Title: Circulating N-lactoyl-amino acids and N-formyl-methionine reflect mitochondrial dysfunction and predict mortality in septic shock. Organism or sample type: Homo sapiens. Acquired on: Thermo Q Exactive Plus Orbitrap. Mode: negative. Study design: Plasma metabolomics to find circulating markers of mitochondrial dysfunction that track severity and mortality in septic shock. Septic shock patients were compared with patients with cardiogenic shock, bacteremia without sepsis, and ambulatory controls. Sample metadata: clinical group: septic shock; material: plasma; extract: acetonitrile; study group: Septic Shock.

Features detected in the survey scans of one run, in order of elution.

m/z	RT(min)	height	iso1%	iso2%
326.760	3.93	2.0e5	-	-
328.757	3.93	1.8e5	-	-
223.098	3.93	1.8e5	-	-
130.957	3.93	1.6e5	-	-
293.176	3.93	1.4e5	-	-
282.778	3.93	1.4e5	-	-
171.832	3.93	1.3e5	-	-
331.919	3.93	1.1e5	-	-
324.763	3.93	1.0e5	-	-
226.817	3.93	9.4e4	-	-
175.001	3.93	9.4e4	-	-
384.719	3.93	9.3e4	-	-
342.734	3.93	8.7e4	-	-
329.153	3.93	7.7e4	-	-
330.754	3.93	6.8e4	-	-
185.022	3.93	5.7e4	-	-
361.224	3.93	5.6e4	-	-
233.103	3.93	5.4e4	-	-
271.041	3.93	5.3e4	-	-
512.160	3.93	5.2e4	-	-
132.954	3.93	5.1e4	-	-
388.713	3.93	4.7e4	-	-
400.692	3.93	4.1e4	-	-
446.671	3.93	4.0e4	-	-
173.829	3.93	3.5e4	-	-
122.036	3.93	2.9e4	-	-
227.129	3.95	6.5e5	-	-
197.808	3.95	4.3e5	-	-
160.062	3.95	3.5e5	-	-
195.811	3.95	3.2e5	-	-
124.002	3.95	2.6e5	-	-
91.030	3.95	2.4e5	-	-
199.805	3.95	1.9e5	-	-
332.916	3.95	1.9e5	-	-
402.690	3.95	4.3e4	-	-
99.046	3.97	2.0e5	-	-
98.949	3.97	1.6e5	-	-
140.913	3.97	1.1e5	-	-
114.936	3.97	9.8e4	-	-
125.900	3.97	8.2e4	-	-
143.035	3.97	4.4e4	-	-
141.011	3.97	3.9e4	-	-
156.912	3.97	3.1e4	-	-
131.071	4.00	7.0e5	-	-
179.038	4.00	8.7e4	-	-
142.910	4.00	7.7e4	-	-
106.041	4.00	7.3e4	-	-
236.953	4.00	6.4e4	-	-
132.921	4.00	5.1e4	-	-
132.020	4.00	4.0e4	-	-
74.962	4.02	6.6e4	-	-
116.934	4.02	4.4e4	-	-
110.036	4.02	3.8e4	-	-
76.012	4.02	2.8e4	-	-
127.001	4.04	9.8e4	-	-
234.976	4.04	9.8e4	-	-
250.982	4.04	7.7e4	-	-
167.932	4.04	4.9e4	-	-
313.909	4.04	3.4e4	-	-
319.000	4.06	5.2e5	-	-
116.051	4.06	5.1e5	-	-
243.018	4.06	4.5e5	-	-
121.030	4.06	4.3e5	-	-
84.951	4.06	3.8e5	-	-
227.104	4.06	3.7e5	-	-
285.086	4.06	3.5e5	-	-
757.273	4.06	3.4e5	-	-
215.068	4.06	3.2e5	-	-
241.057	4.06	2.8e5	-	-
327.652	4.06	2.3e5	-	-
182.032	4.06	2.2e5	-	-
225.065	4.06	2.2e5	-	-
376.959	4.06	2.1e5	-	-
378.956	4.06	1.9e5	-	-
156.013	4.06	1.8e5	-	-
204.080	4.06	1.5e5	-	-
371.105	4.06	1.5e5	-	-
545.072	4.06	1.4e5	-	-
587.288	4.06	9.9e4	-	-
434.917	4.06	6.3e4	-	-
779.255	4.06	6.2e4	-	-
394.930	4.06	6.0e4	-	-
336.971	4.06	5.4e4	-	-
392.933	4.06	5.2e4	-	-
147.030	4.08	6.4e5	-	-
487.113	4.08	4.4e5	28	-
277.015	4.08	4.3e5	-	-
397.088	4.08	3.6e5	-	-
407.173	4.08	3.6e5	-	-
429.154	4.08	3.5e5	-	-
119.947	4.08	3.1e5	-	-
320.997	4.08	3.1e5	-	-
400.098	4.08	2.4e5	-	-
303.012	4.08	2.3e5	-	-
279.012	4.08	1.2e5	-	-
442.142	4.08	7.7e4	-	-
171.027	4.10	8.5e5	9	-
257.035	4.10	5.8e5	-	-
192.998	4.10	2.6e5	-	-
115.921	4.10	2.4e5	-	-
367.151	4.10	2.3e5	-	-
238.055	4.10	2.3e5	-	-
269.979	4.10	2.0e5	-	-
277.074	4.10	1.6e5	-	-
121.944	4.10	1.4e5	-	-
289.986	4.10	1.3e5	-	-
144.046	4.10	1.3e5	-	-
292.996	4.10	1.1e5	-	-
399.114	4.10	9.5e4	-	-
305.009	4.10	8.2e4	-	-
115.021	4.12	8.9e5	-	-
207.058	4.12	8.4e5	-	-
270.975	4.12	7.9e5	-	-
215.033	4.12	7.4e5	-	-
227.033	4.12	7.1e5	-	-
118.031	4.12	7.0e5	-	-
71.014	4.12	6.4e5	-	-
206.067	4.12	6.1e5	-	-
356.070	4.12	5.9e5	-	-
246.075	4.12	4.4e5	-	-
74.024	4.12	4.3e5	-	-
287.990	4.12	3.7e5	-	-
425.148	4.12	3.7e5	-	-
359.081	4.12	3.5e5	-	-
195.066	4.12	3.0e5	-	-
361.088	4.12	2.9e5	-	-
428.157	4.12	2.7e5	-	-
276.085	4.12	2.6e5	-	-
390.144	4.12	2.5e5	-	-
358.078	4.12	2.3e5	-	-
72.009	4.12	1.8e5	-	-
117.034	4.12	1.7e5	-	-
273.075	4.12	1.7e5	-	-
89.484	4.12	1.7e5	-	-
335.115	4.12	1.5e5	-	-
149.993	4.12	1.5e5	-	-
220.022	4.12	1.5e5	-	-
283.012	4.12	1.4e5	-	-
166.984	4.12	1.3e5	-	-
136.863	4.12	1.2e5	-	-
91.555	4.12	1.2e5	-	-
329.152	4.12	1.2e5	-	-
279.095	4.12	1.2e5	-	-
247.063	4.12	1.1e5	-	-
191.059	4.12	1.1e5	-	-
156.001	4.12	9.8e4	-	-
280.083	4.12	9.1e4	-	-
293.993	4.12	8.2e4	-	-
222.030	4.14	7.7e5	-	-
93.039	4.14	6.6e5	-	-
721.885	4.14	6.4e5	26	-
174.037	4.14	6.0e5	-	-
273.986	4.14	5.2e5	-	-
235.045	4.14	3.1e5	-	-
291.000	4.14	3.1e5	-	-
114.024	4.14	2.3e5	-	-
196.008	4.14	2.3e5	-	-
351.133	4.14	2.2e5	-	-
217.030	4.14	2.2e5	-	-
212.075	4.14	2.2e5	-	-
88.569	4.14	1.8e5	-	-
309.086	4.14	1.8e5	-	-
146.061	4.14	1.7e5	-	-
135.027	4.14	1.3e5	-	-
102.064	4.14	1.2e5	-	-
211.009	4.14	1.2e5	-	-
217.035	4.14	1.2e5	-	-
290.983	4.14	1.2e5	-	-
302.000	4.14	8.4e4	-	-
402.124	4.14	7.9e4	-	-
200.061	4.15	8.8e5	-	-
627.375	4.15	6.1e5	34	-
202.068	4.15	5.8e5	-	-
203.072	4.15	5.3e5	-	-
205.078	4.15	5.2e5	-	-
328.152	4.15	3.2e5	-	-
272.989	4.15	1.9e5	-	-
146.983	4.15	1.8e5	-	-
164.003	4.15	1.6e5	-	-
146.966	4.15	1.2e5	-	-
92.518	4.15	1.2e5	-	-
138.037	4.15	1.2e5	-	-
217.060	4.15	1.1e5	-	-
271.975	4.15	9.8e4	-	-
398.104	4.15	9.6e4	-	-
304.034	4.15	9.4e4	-	-
275.036	4.15	7.0e4	-	-
117.056	4.17	5.5e5	-	-
589.303	4.17	3.6e5	-	-
334.043	4.17	2.1e5	-	-
493.146	4.17	1.1e5	-	-
449.122	4.17	9.6e4	-	-
74.962	4.17	7.8e4	-	-
84.029	4.17	7.8e4	-	-
116.972	4.19	2.6e5	-	-
331.033	4.19	2.4e5	-	-
132.027	4.19	1.3e5	-	-
313.120	4.19	4.8e4	-	-
492.163	4.19	4.4e4	-	-
221.006	4.21	5.4e5	-	-
95.025	4.21	1.4e5	-	-
181.009	4.21	1.3e5	-	-
118.969	4.21	8.9e4	-	-
229.048	4.21	5.9e4	-	-
132.020	4.21	5.2e4	-	-
130.082	4.23	4.8e5	-	-
290.068	4.23	2.2e5	-	-
130.080	4.23	2.0e5	-	-
99.009	4.23	2.0e5	-	-
116.072	4.23	2.0e5	-	-
130.039	4.23	1.9e5	-	-
190.072	4.23	1.6e5	-	-
261.086	4.23	1.3e5	-	-
130.070	4.23	7.1e4	-	-
255.114	4.23	7.1e4	-	-
186.077	4.23	6.3e4	-	-
181.051	4.23	4.5e4	-	-
130.093	4.25	5.1e5	-	-
130.083	4.25	4.4e5	-	-
833.806	4.25	4.2e5	24	31
269.055	4.25	3.6e5	-	-
212.090	4.25	3.5e5	-	-
965.894	4.25	3.4e5	-	-
90.206	4.25	2.9e5	-	-
130.092	4.25	2.9e5	-	-
132.092	4.25	2.7e5	-	-
130.137	4.25	1.8e5	-	-
215.073	4.25	1.7e5	-	-
185.043	4.25	1.4e5	-	-
130.094	4.25	1.4e5	-	-
130.105	4.25	9.9e4	-	-
271.052	4.25	9.7e4	-	-
997.860	4.25	9.1e4	-	-
130.073	4.25	6.6e4	-	-
855.787	4.25	5.9e4	-	-
226.075	4.25	4.8e4	-	-
127.040	4.25	3.9e4	-	-
865.879	4.27	1.8e5	-	-
906.943	4.27	1.6e5	-	-
940.925	4.27	1.3e5	-	-
868.888	4.27	1.2e5	-	-
233.078	4.27	1.1e5	-	-
798.832	4.27	9.2e4	-	-
860.828	4.27	5.7e4	-	-
296.074	4.27	4.6e4	-	-
90.317	4.27	4.6e4	-	-
102.038	4.27	3.1e4	-	-
879.869	4.29	6.1e5	18	-
91.051	4.29	5.2e5	-	-
906.904	4.29	2.9e5	-	-
857.850	4.29	2.9e5	26	-
610.360	4.29	1.1e5	-	-
119.045	4.29	8.7e4	-	-
86.320	4.29	8.2e4	-	-
143.046	4.29	7.2e4	-	-
210.088	4.29	5.9e4	-	-
220.887	4.29	3.8e4	-	-
253.108	4.31	1.7e5	-	-
103.015	4.31	1.0e5	-	-
818.853	4.31	6.8e4	-	-
90.204	4.31	5.9e4	-	-
448.307	4.31	4.2e4	-	-
93.097	4.31	4.0e4	-	-
158.939	4.31	3.9e4	-	-
967.874	4.31	2.8e4	-	-
797.829	4.33	4.5e5	-	-
271.155	4.33	4.1e5	12	-
153.031	4.33	2.2e5	-	-
859.833	4.33	1.8e5	-	-
574.092	4.33	9.3e4	-	-
306.058	4.33	7.9e4	-	-
168.012	4.33	6.6e4	-	-
893.783	4.33	5.2e4	-	-
199.098	4.33	4.9e4	-	-
125.900	4.33	4.9e4	-	-
325.066	4.33	4.4e4	-	-
580.113	4.33	3.8e4	-	-
227.129	4.35	2.8e5	13	-
117.056	4.35	2.2e5	-	-
212.002	4.35	1.3e5	-	-
350.039	4.35	1.3e5	-	-
265.044	4.35	1.1e5	-	-
412.039	4.35	9.2e4	-	-
124.023	4.35	8.2e4	-	-
131.047	4.35	7.3e4	-	-
879.832	4.35	6.4e4	-	-
394.029	4.35	5.3e4	-	-
122.024	4.35	5.2e4	-	-
327.024	4.35	5.0e4	-	-
171.103	4.35	4.8e4	-	-
410.060	4.35	4.2e4	-	-
527.213	4.35	4.2e4	-	-
88.049	4.35	3.5e4	-	-
981.853	4.35	3.4e4	-	-
254.080	4.37	2.3e5	-	-
301.021	4.37	7.4e4	-	-
427.086	4.37	4.9e4	-	-
132.038	4.37	4.7e4	-	-
185.082	4.37	4.3e4	-	-
416.011	4.37	3.4e4	-	-
434.021	4.37	3.2e4	-	-
149.045	4.39	8.5e5	-	-
146.046	4.39	5.7e5	-	-
140.010	4.39	3.1e5	-	-
613.360	4.39	2.2e5	43	-
217.053	4.39	1.1e5	-	-
240.975	4.39	1.1e5	-	-
98.949	4.39	9.3e4	-	-
184.013	4.39	9.0e4	-	-
220.063	4.39	7.4e4	-	-
265.019	4.39	7.4e4	-	-
389.021	4.39	7.1e4	-	-
242.972	4.39	3.5e4	-	-
100.946	4.39	2.9e4	-	-
130.041	4.39	2.9e4	-	-
318.997	4.39	2.9e4	-	-
158.082	4.41	3.1e5	-	-
376.200	4.41	1.7e5	41	-
147.066	4.41	1.7e5	-	-
269.140	4.41	1.3e5	-	-
216.088	4.41	1.2e5	-	-
96.021	4.41	8.7e4	-	-
97.005	4.41	8.2e4	-	-
204.998	4.41	7.3e4	-	-
281.249	4.41	6.3e4	-	-
541.266	4.41	5.5e4	-	-
244.094	4.41	4.9e4	-	-
156.067	4.41	4.5e4	-	-
143.071	4.43	7.7e5	7	-
142.051	4.43	5.3e5	-	-
165.005	4.43	3.4e5	6	-
124.002	4.43	2.6e5	-	-
225.113	4.43	2.5e5	-	-
131.084	4.43	2.0e5	-	-
170.080	4.43	1.5e5	-	-
106.041	4.43	9.1e4	-	-
74.962	4.43	6.8e4	-	-
320.162	4.43	6.3e4	-	-
256.236	4.43	5.8e4	-	-
176.994	4.43	5.5e4	-	-
379.141	4.43	4.6e4	-	-
183.008	4.43	4.4e4	-	-
220.945	4.43	4.3e4	-	-
347.023	4.43	3.0e4	-	-
235.073	4.43	2.9e4	-	-
212.091	4.45	4.4e5	-	-
208.935	4.45	2.0e5	-	-
92.928	4.45	1.9e5	-	-
172.062	4.45	1.2e5	-	-
94.925	4.45	1.2e5	-	-
188.046	4.45	1.1e5	-	-
210.932	4.45	9.4e4	-	-
252.083	4.45	6.9e4	-	-
156.965	4.45	6.1e4	-	-
250.981	4.45	4.3e4	-	-
238.968	4.45	4.0e4	-	-
344.959	4.45	3.9e4	-	-
143.916	4.45	3.7e4	-	-
294.094	4.45	3.1e4	-	-
322.978	4.45	3.0e4	-	-
157.051	4.45	3.0e4	-	-
195.906	4.45	2.8e4	-	-
369.004	4.45	2.8e4	-	-
119.025	4.45	2.7e4	-	-
146.082	4.47	7.0e5	-	-
346.089	4.47	5.2e5	-	-
219.078	4.47	1.7e5	-	-
204.971	4.47	1.3e5	-	-
328.984	4.47	8.4e4	-	-
222.937	4.47	7.8e4	-	-
286.974	4.47	5.6e4	-	-
300.084	4.47	5.4e4	-	-
262.955	4.47	5.3e4	-	-
282.156	4.47	5.1e4	-	-
125.900	4.47	4.4e4	-	-
198.976	4.47	3.7e4	-	-
200.987	4.47	3.4e4	-	-
320.971	4.47	3.4e4	-	-
138.988	4.47	2.8e4	-	-
181.010	4.49	3.9e5	-	-
116.973	4.49	3.3e5	-	-
246.981	4.49	1.9e5	-	-
223.020	4.49	1.5e5	-	-
152.996	4.49	1.2e5	-	-
118.970	4.49	1.0e5	-	-
263.013	4.49	8.4e4	-	-
305.023	4.49	6.7e4	-	-
345.016	4.49	4.8e4	-	-
280.979	4.49	4.1e4	-	-
76.959	4.49	3.0e4	-	-
133.051	4.51	7.4e5	-	-
189.035	4.51	3.8e5	-	-
381.152	4.51	2.5e5	-	-
211.082	4.51	2.2e5	-	-
249.079	4.51	1.5e5	-	-
252.089	4.51	1.2e5	-	-
205.035	4.51	9.2e4	-	-
264.086	4.51	7.1e4	-	-
141.011	4.51	4.9e4	-	-
196.994	4.51	3.4e4	-	-
